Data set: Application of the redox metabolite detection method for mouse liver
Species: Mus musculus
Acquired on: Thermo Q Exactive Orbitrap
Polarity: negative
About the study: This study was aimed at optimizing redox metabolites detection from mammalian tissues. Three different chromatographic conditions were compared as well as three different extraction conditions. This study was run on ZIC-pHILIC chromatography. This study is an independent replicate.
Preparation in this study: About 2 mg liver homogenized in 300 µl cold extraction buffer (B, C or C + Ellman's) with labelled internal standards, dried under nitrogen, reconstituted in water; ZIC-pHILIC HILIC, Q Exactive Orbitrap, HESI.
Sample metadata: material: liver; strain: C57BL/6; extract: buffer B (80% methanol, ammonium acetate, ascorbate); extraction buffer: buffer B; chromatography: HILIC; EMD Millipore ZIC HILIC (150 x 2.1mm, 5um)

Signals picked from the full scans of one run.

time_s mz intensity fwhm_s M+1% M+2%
606 209.030 1.5e5 24 - -
606 111.020 1.3e5 17 - -
606 230.022 9.7e4 13 - -
606 533.066 8.9e4 9 - -
606 247.049 8.0e4 10 - -
606 629.063 5.8e4 12 - -
606 337.056 5.7e4 12 - -
606 400.971 4.9e4 11 - -
606 429.031 4.2e4 16 - -
606 227.071 4.0e4 11 - -
606 822.056 3.6e4 11 - -
606 375.082 3.6e4 10 - -
606 772.045 3.5e4 9 - -
606 96.985 3.0e4 42 - -
606 518.988 2.6e4 9 - -
606 539.006 2.3e4 9 - -
606 416.027 2.2e4 11 - -
606 163.113 2.2e4 18 - -
607 527.102 3.6e4 18 - -
607 669.049 2.9e4 11 - -
607 563.070 2.8e4 12 - -
608 366.993 5.8e4 14 - -
608 298.070 3.8e4 11 - -
608 930.115 3.6e4 9 - -
608 378.987 3.5e4 11 - -
608 552.993 3.5e4 7 - -
608 494.047 3.2e4 17 - -
608 210.029 3.2e4 13 - -
608 383.048 3.2e4 11 - -
608 201.017 3.0e4 11 - -
608 141.067 2.9e4 18 - -
608 659.116 2.8e4 12 - -
608 363.010 2.4e4 9 - -
609 401.007 1.2e5 11 - -
609 379.029 7.2e4 8 - -
609 644.025 4.3e4 12 - -
610 338.989 9.2e4 10 - -
610 174.052 6.6e4 15 - -
610 225.049 4.8e4 15 - -
610 274.105 3.7e4 15 - -
610 227.997 3.4e4 11 - -
610 341.109 3.2e4 24 - -
610 478.984 3.2e4 10 - -
610 113.061 3.2e4 298 - -
610 150.020 2.8e4 13 - -
610 606.126 2.7e4 11 - -
610 136.992 2.6e4 11 - -
610 372.971 2.4e4 10 - -
612 246.968 7.0e4 9 - -
613 613.143 5.6e4 11 32 -
613 324.946 4.6e4 9 - -
613 367.053 3.9e4 4 - -
613 294.994 3.2e4 8 - -
613 83.014 3.1e4 68 - -
614 650.041 6.5e4 12 - -
614 509.082 4.5e4 12 - -
615 258.038 1.7e5 11 - -
615 164.057 1.4e5 23 - -
615 351.099 6.7e4 11 - -
615 390.982 5.0e4 11 - -
615 190.973 3.0e4 15 - -
615 198.054 2.9e4 13 - -
615 152.981 2.9e4 13 - -
615 469.987 2.9e4 18 - -
615 127.040 2.8e4 44 - -
615 173.082 2.8e4 26 - -
615 172.025 2.5e4 28 - -
616 533.136 2.3e4 12 - -
617 145.014 1.1e5 18 - -
617 232.925 6.0e4 20 - -
617 198.955 5.0e4 26 - -
617 253.050 4.5e4 11 - -
617 93.019 3.3e4 26 - -
617 159.030 2.4e4 11 - -
617 442.963 2.3e4 9 - -
619 156.943 1.1e5 22 - -
619 222.915 8.9e4 15 - -
619 140.978 6.0e4 22 - -
619 260.089 5.8e4 16 - -
619 162.961 4.1e4 18 - -
619 171.041 4.1e4 13 - -
619 206.950 3.9e4 18 - -
619 259.013 3.1e4 19 - -
619 204.913 3.0e4 13 - -
619 114.056 2.9e4 39 - -
619 424.980 2.9e4 13 - -
619 140.966 2.4e4 11 - -
621 468.130 1.6e5 4 - -
621 307.115 1.6e5 4 - -
621 279.053 1.4e5 5 - -
621 448.114 1.4e5 4 - -
621 188.057 1.3e5 9 - -
621 133.014 1.2e5 7 - -
621 323.079 1.2e5 5 - -
621 339.075 1.2e5 4 - -
621 308.099 1.2e5 4 - -
621 145.062 9.9e4 9 - -
621 250.093 9.0e4 5 - -
621 154.948 8.9e4 22 - -
621 430.103 8.0e4 5 - -
621 114.020 7.4e4 9 - -
621 290.088 6.9e4 4 - -
621 188.939 6.1e4 18 - -
621 167.021 5.8e4 7 - -
621 465.140 5.4e4 6 - -
621 280.104 5.2e4 4 - -
621 229.083 4.8e4 13 - -
621 137.967 4.6e4 39 - -
621 142.051 4.5e4 42 - -
621 232.029 4.2e4 5 - -
621 476.163 4.0e4 4 - -
621 376.102 4.0e4 5 - -
621 185.009 3.9e4 13 - -
621 366.116 3.7e4 7 - -
621 328.059 3.5e4 15 - -
621 305.045 3.5e4 4 - -
621 382.551 3.4e4 9 - -
621 532.152 3.3e4 7 - -
621 198.990 3.1e4 11 - -
621 119.035 3.0e4 31 - -
621 321.131 2.9e4 4 - -
621 411.108 2.9e4 5 - -
621 447.143 2.8e4 5 - -
621 230.015 2.8e4 18 - -
621 239.004 2.7e4 5 - -
621 173.518 2.6e4 11 - -
621 332.063 2.5e4 9 - -
621 235.954 2.5e4 11 - -
621 262.908 2.5e4 15 - -
621 125.061 2.4e4 33 - -
621 152.535 2.4e4 11 - -
621 303.120 2.4e4 5 - -
621 519.054 2.3e4 7 - -
621 429.118 2.3e4 9 - -
621 140.035 2.2e4 11 - -
621 409.002 2.2e4 9 - -
623 267.074 9.4e4 14 15 -
623 297.883 3.2e4 10 - -
623 295.885 3.1e4 11 - -
623 403.121 2.8e4 10 - -
624 391.004 1.3e5 10 - -
624 103.004 5.4e4 20 - -
624 239.035 4.2e4 13 - -
624 173.958 3.7e4 18 - -
624 239.140 3.3e4 22 - -
624 105.936 3.2e4 69 - -
624 402.998 3.1e4 12 - -
624 177.041 3.0e4 20 - -
624 290.100 2.9e4 10 - -
624 387.020 2.4e4 11 - -
624 184.968 2.3e4 13 - -
625 228.932 4.8e4 22 - -
625 695.091 4.0e4 9 23 -
625 412.986 2.9e4 11 - -
626 122.968 6.8e4 20 - -
626 231.028 5.5e4 13 - -
626 297.107 5.0e4 9 - -
626 233.078 4.9e4 21 - -
626 107.050 3.2e4 146 - -
626 425.018 3.2e4 9 - -
626 257.114 3.1e4 11 - -
626 183.103 2.7e4 24 - -
626 258.921 2.6e4 24 - -
626 126.020 2.4e4 11 - -
627 570.107 2.7e4 11 69 -
628 96.977 8.6e4 15 - -
628 198.986 3.9e4 13 - -
628 159.066 3.7e4 28 - -
628 235.992 3.6e4 3 - -
628 219.062 3.2e4 11 - -
628 161.994 2.8e4 11 - -
628 297.009 2.7e4 14 - -
629 236.988 8.8e4 9 - -
629 304.068 4.6e4 11 - -
629 314.966 2.9e4 7 - -
629 325.078 2.4e4 8 - -
630 340.125 1.7e5 6 - -
630 158.944 7.0e4 33 - -
630 448.114 6.4e4 6 - -
630 163.025 5.2e4 20 - -
630 323.079 4.7e4 4 - -
630 467.000 4.5e4 8 - -
630 86.025 4.3e4 24 - -
630 308.099 4.3e4 6 - -
630 430.103 3.8e4 4 - -
630 109.041 2.7e4 26 - -
630 423.055 2.2e4 7 - -
630 113.036 2.2e4 13 - -
631 445.018 1.2e5 11 12 -
631 312.995 5.6e4 17 - -
631 279.053 5.0e4 4 - -
631 321.064 4.8e4 4 - -
631 468.130 4.3e4 6 - -
631 339.074 4.0e4 4 - -
632 259.971 8.5e4 12 - -
632 357.948 5.8e4 11 - -
632 174.005 5.7e4 11 - -
632 112.004 5.1e4 11 - -
632 102.020 4.5e4 11 - -
632 130.015 4.2e4 11 - -
